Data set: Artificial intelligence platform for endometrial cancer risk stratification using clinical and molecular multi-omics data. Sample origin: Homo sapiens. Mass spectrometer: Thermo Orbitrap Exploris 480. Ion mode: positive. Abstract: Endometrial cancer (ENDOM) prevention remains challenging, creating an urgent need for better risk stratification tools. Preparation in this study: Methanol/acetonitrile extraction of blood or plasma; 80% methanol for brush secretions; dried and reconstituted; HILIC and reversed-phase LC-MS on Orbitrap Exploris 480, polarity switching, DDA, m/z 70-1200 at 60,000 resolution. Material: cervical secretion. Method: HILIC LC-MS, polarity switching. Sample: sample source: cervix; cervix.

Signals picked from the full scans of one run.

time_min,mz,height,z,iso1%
0.70,278.248,4.6e7,1,18
0.70,136.076,3.1e7,1,9
0.70,716.552,2.6e7,1,41
0.70,816.641,1.4e7,1,46
0.70,630.478,8.9e6,-,-
0.70,203.139,8.4e6,-,-
0.70,295.165,8.4e6,-,-
0.70,243.211,7.7e6,-,-
0.70,174.079,7.5e6,-,-
0.70,191.082,7.0e6,-,-
0.70,744.583,5.9e6,-,-
0.70,429.191,5.3e6,-,-
0.70,509.395,5.0e6,-,-
0.70,186.112,4.7e6,-,-
0.71,196.097,4.9e7,1,10
0.71,722.505,3.4e7,1,41
0.71,702.536,2.3e7,1,40
0.71,179.070,1.9e7,-,-
0.71,137.060,1.5e7,-,-
0.71,588.432,1.5e7,-,-
0.71,474.285,1.3e7,1,30
0.71,616.463,1.1e7,-,-
0.71,467.384,8.9e6,-,-
0.71,342.249,8.9e6,-,-
0.71,485.395,5.5e6,-,-
0.72,688.520,3.8e7,1,37
0.72,330.264,1.5e7,1,22
0.72,433.379,1.5e7,1,33
0.72,247.165,1.0e7,-,-
0.72,674.504,6.2e6,-,-
0.72,352.246,4.8e6,-,-
0.73,766.531,3.2e7,1,45
0.73,74.097,2.0e7,-,-
0.73,746.562,1.6e7,-,-
0.73,733.552,1.3e7,-,-
0.73,660.489,1.1e7,-,-
0.73,214.144,9.0e6,-,-
0.73,108.056,8.2e6,-,-
0.74,114.091,3.2e7,-,-
0.74,810.557,2.2e7,-,-
